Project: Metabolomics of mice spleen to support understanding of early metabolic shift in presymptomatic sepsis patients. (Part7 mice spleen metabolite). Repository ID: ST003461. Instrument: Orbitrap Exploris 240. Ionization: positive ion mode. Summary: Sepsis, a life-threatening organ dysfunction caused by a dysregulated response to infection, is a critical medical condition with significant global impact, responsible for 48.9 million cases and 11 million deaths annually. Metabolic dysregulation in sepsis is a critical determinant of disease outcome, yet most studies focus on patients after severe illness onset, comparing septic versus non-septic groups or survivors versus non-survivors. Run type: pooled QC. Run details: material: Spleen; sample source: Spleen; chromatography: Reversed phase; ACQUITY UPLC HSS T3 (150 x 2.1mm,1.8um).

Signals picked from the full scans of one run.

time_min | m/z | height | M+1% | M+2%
7.26 | 336.165 | 4.6e5 | - | -
7.28 | 88.022 | 1.0e6 | - | -
7.28 | 179.107 | 9.8e5 | - | -
7.28 | 151.112 | 8.1e5 | - | -
7.28 | 163.060 | 7.9e5 | - | -
7.28 | 181.071 | 7.6e5 | - | -
7.28 | 223.130 | 6.7e5 | - | -
7.28 | 179.961 | 6.5e5 | - | -
7.28 | 189.037 | 6.2e5 | - | -
7.28 | 133.101 | 5.7e5 | - | -
7.28 | 93.070 | 4.3e5 | - | -
7.28 | 133.065 | 2.8e5 | - | -
7.28 | 167.055 | 2.8e5 | - | -
7.28 | 193.122 | 2.7e5 | - | -
7.28 | 753.474 | 2.7e5 | - | -
7.29 | 231.207 | 2.3e6 | - | -
7.29 | 225.043 | 2.0e6 | - | -
7.29 | 651.872 | 1.4e6 | 76 | -
7.29 | 211.094 | 1.1e6 | - | -
7.29 | 725.715 | 1.0e6 | - | -
7.29 | 265.035 | 8.5e5 | - | -
7.29 | 189.112 | 5.9e5 | - | -
7.29 | 726.049 | 5.9e5 | - | -
7.29 | 203.128 | 5.1e5 | - | -
7.29 | 202.144 | 5.0e5 | - | -
7.29 | 171.102 | 4.8e5 | - | -
7.29 | 834.439 | 4.4e5 | - | -
7.29 | 123.117 | 4.1e5 | - | -
7.29 | 183.102 | 4.1e5 | - | -
7.29 | 834.690 | 4.0e5 | - | -
7.29 | 726.384 | 3.8e5 | - | -
7.30 | 842.052 | 6.1e5 | - | -
7.30 | 841.853 | 5.5e5 | - | -
7.30 | 701.878 | 3.0e5 | - | -
7.31 | 367.238 | 2.2e6 | - | -
7.31 | 204.105 | 7.8e5 | - | -
7.31 | 842.253 | 6.2e5 | - | -
7.31 | 226.191 | 3.9e5 | - | -
7.31 | 195.138 | 3.6e5 | - | -
7.31 | 756.913 | 3.1e5 | - | -
7.32 | 101.096 | 1.7e6 | - | -
7.32 | 172.133 | 1.7e6 | - | -
7.32 | 185.115 | 1.0e6 | - | -
7.32 | 83.086 | 5.3e5 | - | -
7.32 | 109.101 | 3.9e5 | - | -
7.32 | 154.123 | 3.0e5 | - | -
7.32 | 213.149 | 2.8e5 | - | -
7.33 | 227.125 | 1.5e6 | - | -
7.33 | 155.107 | 8.3e5 | - | -
7.33 | 195.099 | 6.0e5 | - | -
7.33 | 173.117 | 3.9e5 | - | -
7.34 | 213.160 | 8.2e5 | - | -
7.35 | 129.091 | 7.8e5 | - | -
7.35 | 809.362 | 3.2e5 | - | -
7.36 | 198.149 | 1.2e6 | - | -
7.36 | 780.400 | 1.0e6 | - | -
7.38 | 651.368 | 2.6e6 | 105 | -
7.38 | 89.071 | 1.5e6 | - | -
7.38 | 780.200 | 1.4e6 | - | -
7.38 | 780.000 | 1.0e6 | - | -
7.38 | 177.127 | 9.3e5 | - | -
7.38 | 186.149 | 5.8e5 | - | -
7.38 | 779.798 | 4.5e5 | - | -
7.38 | 780.803 | 4.1e5 | - | -
7.39 | 255.207 | 2.7e6 | - | -
7.39 | 207.159 | 8.6e5 | - | -
7.39 | 227.212 | 4.3e5 | - | -
7.39 | 85.065 | 3.6e5 | - | -
7.40 | 254.173 | 2.9e6 | - | -
7.40 | 222.146 | 2.0e6 | - | -
7.40 | 183.138 | 1.2e6 | - | -
7.40 | 201.149 | 6.3e5 | - | -
7.41 | 261.127 | 2.4e6 | - | -
7.41 | 225.043 | 1.3e6 | - | -
7.41 | 95.086 | 1.1e6 | - | -
7.41 | 265.035 | 5.6e5 | - | -
7.42 | 479.321 | 1.4e6 | - | -
7.43 | 828.227 | 2.6e6 | - | -
7.43 | 739.668 | 2.5e6 | - | -
7.43 | 828.105 | 2.1e6 | - | -
7.43 | 796.642 | 2.1e6 | - | -
7.43 | 796.296 | 2.0e6 | - | -
7.43 | 739.525 | 1.9e6 | - | -
7.43 | 350.181 | 1.8e6 | - | -
7.43 | 900.200 | 1.7e6 | - | -
7.43 | 766.839 | 1.5e6 | 98 | -
7.43 | 767.250 | 1.5e6 | - | -
7.43 | 828.548 | 8.8e5 | - | -
7.43 | 768.467 | 8.1e5 | - | -
7.43 | 796.719 | 7.4e5 | - | -
7.43 | 818.447 | 5.6e5 | - | -
7.44 | 862.735 | 2.8e6 | - | -
7.44 | 767.026 | 2.8e6 | - | -
7.44 | 796.373 | 2.7e6 | - | -
7.44 | 739.777 | 2.6e6 | - | -
7.44 | 862.779 | 2.6e6 | - | -
7.44 | 828.186 | 2.4e6 | 52 | -
7.44 | 828.348 | 2.2e6 | - | -
7.44 | 739.740 | 2.1e6 | - | -
7.44 | 828.388 | 2.1e6 | - | -
7.44 | 862.903 | 2.0e6 | - | -
7.44 | 828.507 | 2.0e6 | - | -
7.44 | 796.682 | 2.0e6 | - | -
7.44 | 862.863 | 1.8e6 | - | -
7.44 | 739.885 | 1.7e6 | - | -
7.44 | 796.335 | 1.7e6 | 75 | -
7.44 | 900.335 | 1.6e6 | - | -
7.44 | 862.694 | 1.4e6 | - | -
7.44 | 900.289 | 1.3e6 | - | -
7.44 | 862.652 | 1.2e6 | - | -
7.44 | 769.097 | 1.2e6 | - | -
7.44 | 828.148 | 1.1e6 | - | -
7.44 | 830.506 | 1.1e6 | - | -
7.44 | 941.074 | 1.1e6 | - | -
7.44 | 828.468 | 1.1e6 | - | -
7.44 | 768.987 | 1.0e6 | - | -
7.44 | 741.630 | 9.3e5 | - | -
7.44 | 900.159 | 9.2e5 | - | -
7.44 | 862.820 | 8.6e5 | - | -
7.44 | 941.210 | 8.4e5 | - | -
7.44 | 767.321 | 8.1e5 | - | -
7.44 | 828.589 | 6.9e5 | - | -
7.44 | 940.980 | 4.7e5 | - | -
7.45 | 828.427 | 2.8e6 | - | -
7.45 | 828.268 | 2.6e6 | - | -
7.45 | 766.878 | 2.0e6 | 128 | -
7.45 | 862.945 | 1.8e6 | - | -
7.45 | 202.078 | 1.8e6 | - | -
7.45 | 739.562 | 1.5e6 | - | -
7.45 | 739.812 | 1.4e6 | - | -
7.45 | 651.753 | 1.4e6 | - | -
7.45 | 767.876 | 1.4e6 | - | -
7.45 | 900.247 | 1.2e6 | - | -
7.45 | 652.555 | 9.8e5 | - | -
7.45 | 714.128 | 9.8e5 | - | -
7.45 | 796.258 | 8.5e5 | - | -
7.45 | 769.283 | 7.5e5 | - | -
7.45 | 829.065 | 6.3e5 | - | -
7.45 | 767.395 | 6.2e5 | 157 | -
7.45 | 203.086 | 4.7e5 | - | -
7.46 | 652.154 | 2.5e6 | - | -
7.46 | 565.711 | 2.3e6 | - | -
7.46 | 814.436 | 1.7e6 | 144 | -
7.46 | 652.355 | 1.7e6 | - | -
7.46 | 798.984 | 4.0e5 | - | -
7.47 | 807.446 | 2.3e6 | 120 | -
7.47 | 566.313 | 1.9e6 | - | -
7.47 | 942.514 | 1.6e6 | - | -
7.47 | 309.227 | 1.4e6 | - | -
7.50 | 771.437 | 2.3e6 | - | -
7.50 | 770.635 | 2.3e6 | 49 | -
7.50 | 643.032 | 1.8e6 | - | -
7.50 | 642.364 | 1.6e6 | - | -
7.50 | 167.107 | 4.4e5 | - | -
7.51 | 563.510 | 2.4e6 | - | -
7.51 | 709.130 | 1.5e6 | - | -
7.51 | 717.114 | 1.3e6 | 45 | -
7.51 | 717.364 | 1.3e6 | - | -
7.51 | 709.380 | 1.1e6 | - | -
7.51 | 945.500 | 6.3e5 | - | -
7.51 | 939.181 | 6.1e5 | - | -
7.52 | 965.743 | 1.9e6 | 67 | -
7.52 | 965.493 | 1.5e6 | 122 | -
7.52 | 857.137 | 8.0e5 | - | -
7.52 | 772.797 | 6.9e5 | - | -
7.53 | 293.196 | 4.8e5 | - | -
7.54 | 88.021 | 5.1e5 | - | -
7.56 | 212.165 | 1.2e6 | - | -
7.57 | 158.027 | 2.0e6 | - | -
7.57 | 236.072 | 1.8e6 | - | -
7.57 | 109.065 | 6.1e5 | - | -
7.58 | 268.188 | 7.9e5 | - | -
7.58 | 236.162 | 7.1e5 | - | -
7.58 | 197.151 | 7.0e5 | - | -
7.58 | 640.390 | 4.3e5 | - | -
7.58 | 151.112 | 4.1e5 | - | -
7.60 | 287.149 | 2.1e6 | - | -
7.60 | 214.180 | 1.9e6 | - | -
7.60 | 347.170 | 1.2e6 | - | -
7.60 | 891.153 | 3.5e5 | 140 | -
7.60 | 227.127 | 3.0e5 | - | -
7.61 | 207.138 | 2.1e6 | - | -
7.61 | 247.130 | 9.2e5 | - | -
7.61 | 743.420 | 3.2e5 | - | -
7.61 | 772.471 | 3.0e5 | - | -
7.62 | 203.128 | 1.3e6 | - | -
7.62 | 216.196 | 8.6e5 | - | -
7.62 | 439.278 | 6.8e5 | - | -
7.62 | 225.110 | 4.9e5 | - | -
7.62 | 185.117 | 3.9e5 | - | -
7.62 | 238.179 | 3.7e5 | - | -
7.62 | 217.143 | 3.5e5 | - | -
7.62 | 213.149 | 3.5e5 | - | -
7.63 | 181.122 | 1.1e6 | - | -
7.63 | 461.291 | 7.4e5 | - | -
7.63 | 669.119 | 6.2e5 | - | -
7.63 | 669.369 | 5.9e5 | - | -
7.63 | 685.880 | 4.0e5 | - | -
7.64 | 483.304 | 7.5e5 | 57 | -
7.64 | 527.330 | 6.9e5 | 59 | -
7.64 | 505.317 | 6.7e5 | - | -
7.65 | 570.423 | 1.5e6 | - | -
7.65 | 381.254 | 1.3e6 | - | -
7.65 | 628.603 | 7.2e5 | - | -
7.65 | 549.343 | 6.8e5 | - | -
7.65 | 628.352 | 4.3e5 | - | -
7.66 | 683.378 | 2.5e6 | 107 | -
7.66 | 820.053 | 2.5e6 | - | -
7.66 | 87.044 | 2.3e6 | - | -
7.66 | 820.254 | 2.1e6 | - | -
7.66 | 819.852 | 2.0e6 | - | -
7.66 | 820.452 | 1.5e6 | - | -
7.66 | 683.880 | 1.4e6 | - | -
7.66 | 205.143 | 1.2e6 | - | -
7.66 | 683.211 | 1.2e6 | - | -
7.66 | 819.652 | 8.7e5 | 68 | -
7.66 | 201.148 | 3.6e5 | - | -
7.66 | 223.132 | 3.5e5 | - | -
7.67 | 332.161 | 2.5e6 | 19 | -
7.67 | 257.222 | 1.3e6 | - | -
7.67 | 337.116 | 7.3e5 | - | -
7.67 | 144.138 | 6.7e5 | - | -
7.67 | 315.134 | 6.6e5 | - | -
7.67 | 241.141 | 6.4e5 | - | -
7.67 | 186.149 | 6.2e5 | - | -
7.67 | 187.133 | 4.3e5 | - | -
7.67 | 137.096 | 2.9e5 | - | -
7.67 | 209.115 | 2.9e5 | - | -
7.68 | 163.075 | 8.1e5 | - | -
7.68 | 384.296 | 5.4e5 | - | -
7.68 | 367.269 | 3.7e5 | - | -
7.70 | 239.127 | 3.0e5 | - | -
7.72 | 259.238 | 1.7e6 | - | -
7.72 | 217.122 | 1.2e6 | - | -
7.72 | 267.195 | 4.8e5 | - | -
7.72 | 200.165 | 4.7e5 | - | -
7.72 | 235.169 | 3.4e5 | - | -
7.73 | 266.173 | 2.3e6 | - | -
7.74 | 299.062 | 1.5e6 | - | -
7.74 | 495.224 | 1.3e6 | - | -
7.74 | 378.212 | 1.2e6 | - | -
7.74 | 113.060 | 1.0e6 | - | -
7.74 | 339.054 | 6.2e5 | - | -
7.74 | 225.148 | 3.1e5 | - | -
7.75 | 304.176 | 8.5e5 | - | -
7.75 | 795.105 | 7.3e5 | - | -
7.75 | 199.180 | 4.5e5 | - | -
7.75 | 774.113 | 4.1e5 | - | -
7.75 | 151.148 | 3.2e5 | - | -
7.76 | 229.180 | 2.6e6 | 11 | -
7.76 | 266.152 | 2.4e6 | 15 | -
7.76 | 107.049 | 2.3e6 | - | -
7.76 | 177.055 | 2.2e6 | - | -
7.76 | 149.023 | 2.0e6 | - | -
7.76 | 243.195 | 1.5e6 | - | -
7.76 | 298.178 | 1.4e6 | - | -
7.76 | 242.212 | 1.0e6 | - | -
7.76 | 227.212 | 8.1e5 | - | -
7.76 | 95.085 | 6.4e5 | - | -
7.76 | 792.965 | 5.8e5 | - | -
7.76 | 97.101 | 4.8e5 | - | -
7.76 | 793.043 | 4.2e5 | - | -
7.76 | 246.222 | 4.1e5 | - | -
7.76 | 169.122 | 3.6e5 | - | -
7.77 | 109.101 | 1.2e6 | - | -
7.77 | 889.892 | 8.2e5 | - | -
7.77 | 890.061 | 7.4e5 | - | -
7.77 | 821.362 | 7.2e5 | - | -
7.77 | 235.133 | 3.3e5 | - | -
7.78 | 132.958 | 2.1e6 | - | -
7.78 | 821.595 | 1.1e6 | - | -
7.78 | 762.909 | 9.6e5 | - | -
7.78 | 763.052 | 6.6e5 | - | -
7.78 | 889.974 | 6.4e5 | - | -
7.78 | 889.808 | 5.2e5 | - | -
7.78 | 255.158 | 5.1e5 | - | -
7.78 | 821.824 | 5.0e5 | - | -
7.78 | 762.765 | 4.2e5 | 122 | -
7.78 | 249.148 | 3.1e5 | - | -
7.79 | 762.980 | 8.7e5 | - | -
7.79 | 821.515 | 7.6e5 | - | -
7.79 | 241.178 | 4.8e5 | - | -
7.81 | 195.138 | 4.0e5 | - | -
7.81 | 217.143 | 3.5e5 | - | -
7.82 | 346.222 | 7.3e5 | - | -
7.82 | 191.164 | 5.2e5 | - | -
7.83 | 448.218 | 1.9e6 | - | -
7.83 | 225.043 | 1.3e6 | - | -
7.83 | 237.079 | 8.7e5 | - | -
7.83 | 264.056 | 7.9e5 | - | -
7.83 | 265.053 | 5.9e5 | - | -
7.83 | 239.059 | 3.6e5 | - | -
7.84 | 240.196 | 4.8e5 | - | -
7.84 | 215.164 | 4.6e5 | - | -
7.84 | 241.141 | 3.7e5 | - | -
7.84 | 201.149 | 3.5e5 | - | -
7.84 | 183.138 | 2.8e5 | - | -
7.85 | 265.104 | 1.2e6 | - | -
7.85 | 170.154 | 8.5e5 | - | -
7.85 | 237.157 | 6.8e5 | - | -
7.85 | 308.170 | 5.4e5 | - | -
7.85 | 237.147 | 4.6e5 | - | -
7.86 | 81.070 | 5.3e5 | - | -
7.86 | 137.132 | 3.4e5 | - | -
7.86 | 185.154 | 3.3e5 | - | -
7.87 | 317.243 | 6.3e5 | - | -
7.87 | 102.091 | 3.2e5 | - | -
7.88 | 174.992 | 1.4e6 | - | -
7.88 | 348.990 | 6.4e5 | - | -
7.88 | 350.987 | 6.1e5 | - | -
7.88 | 98.984 | 5.8e5 | - | -
7.88 | 254.994 | 5.0e5 | - | -
7.89 | 534.255 | 9.7e5 | - | -
7.89 | 392.228 | 5.3e5 | - | -
7.89 | 176.989 | 4.4e5 | - | -
7.89 | 244.206 | 3.7e5 | - | -
7.90 | 923.263 | 6.2e5 | - | -
7.90 | 831.238 | 5.7e5 | - | -
7.90 | 923.487 | 5.4e5 | - | -
7.90 | 830.937 | 4.2e5 | 100 | -
7.90 | 755.764 | 3.9e5 | - | -
7.91 | 376.260 | 2.2e6 | 20 | -
7.91 | 831.338 | 6.0e5 | - | -
7.91 | 831.138 | 5.5e5 | - | -
7.91 | 831.037 | 4.8e5 | 60 | -
7.91 | 308.185 | 4.4e5 | - | -
7.91 | 923.597 | 3.3e5 | - | -
7.91 | 923.709 | 3.1e5 | - | -
7.93 | 923.376 | 4.2e5 | - | -
7.93 | 197.154 | 3.3e5 | - | -
7.93 | 267.195 | 3.0e5 | - | -
7.93 | 210.185 | 2.9e5 | - | -
7.94 | 202.180 | 7.3e5 | - | -
7.94 | 242.212 | 4.5e5 | - | -
7.94 | 266.139 | 4.4e5 | - | -
7.94 | 755.581 | 2.9e5 | - | -
7.95 | 620.292 | 8.3e5 | - | -
7.97 | 225.149 | 1.5e6 | - | -
7.97 | 396.274 | 3.3e5 | - | -
7.98 | 81.070 | 1.3e6 | - | -
7.98 | 139.148 | 1.3e6 | - | -
7.98 | 177.127 | 5.8e5 | - | -
7.98 | 97.101 | 5.7e5 | - | -
7.98 | 309.204 | 5.5e5 | - | -
7.98 | 277.179 | 3.3e5 | - | -
7.98 | 135.080 | 3.1e5 | - | -
7.98 | 179.107 | 2.9e5 | - | -
7.99 | 249.185 | 6.1e5 | - | -
7.99 | 376.298 | 5.7e5 | - | -
7.99 | 427.317 | 3.2e5 | - | -
7.99 | 187.148 | 3.2e5 | - | -
7.99 | 205.159 | 3.0e5 | - | -
8.01 | 209.154 | 1.3e6 | - | -
8.01 | 225.196 | 1.2e6 | - | -
8.01 | 228.269 | 7.5e5 | - | -
8.01 | 213.149 | 3.0e5 | - | -
8.03 | 360.324 | 2.7e6 | 25 | -
8.03 | 198.185 | 8.7e5 | - | -
8.03 | 318.281 | 5.5e5 | - | -
8.03 | 295.190 | 4.9e5 | - | -
8.07 | 288.290 | 9.3e5 | 23 | -
8.07 | 227.201 | 7.2e5 | - | -
8.07 | 648.149 | 4.6e5 | - | -
8.07 | 384.275 | 3.7e5 | - | -
8.07 | 223.169 | 3.2e5 | - | -
8.07 | 210.185 | 3.2e5 | - | -
8.08 | 249.206 | 1.7e6 | 12 | -
8.08 | 302.269 | 1.1e6 | - | -
8.08 | 171.138 | 5.6e5 | - | -
8.08 | 437.194 | 3.9e5 | - | -
8.08 | 319.175 | 3.8e5 | - | -
8.08 | 184.170 | 3.7e5 | - | -
8.08 | 173.154 | 3.3e5 | - | -
8.08 | 119.086 | 2.7e5 | - | -
8.09 | 614.182 | 2.7e6 | 43 | -
8.09 | 684.165 | 1.6e6 | 43 | -
8.09 | 219.138 | 1.4e6 | - | -
8.09 | 271.188 | 3.3e5 | - | -
8.10 | 381.298 | 7.0e5 | 26 | -
8.10 | 254.211 | 4.6e5 | - | -
8.10 | 225.091 | 3.7e5 | - | -
8.10 | 272.222 | 3.0e5 | - | -
8.11 | 217.122 | 8.4e5 | - | -
8.11 | 230.248 | 7.3e5 | - | -
8.11 | 214.253 | 4.8e5 | - | -
8.11 | 304.894 | 4.3e5 | - | -
8.11 | 283.188 | 3.6e5 | - | -
8.12 | 331.217 | 3.2e5 | - | -
8.12 | 225.128 | 2.9e5 | - | -
8.13 | 171.102 | 2.0e6 | - | -
8.13 | 129.055 | 7.4e5 | - | -
8.13 | 189.112 | 7.2e5 | - | -
8.13 | 253.180 | 4.6e5 | - | -
8.13 | 706.328 | 4.1e5 | - | -
8.13 | 143.070 | 3.8e5 | - | -
8.14 | 227.164 | 2.0e6 | 15 | -
8.14 | 209.154 | 1.6e6 | 17 | -
8.14 | 249.146 | 9.0e5 | - | -
8.14 | 135.117 | 3.9e5 | - | -
8.14 | 177.127 | 3.6e5 | - | -
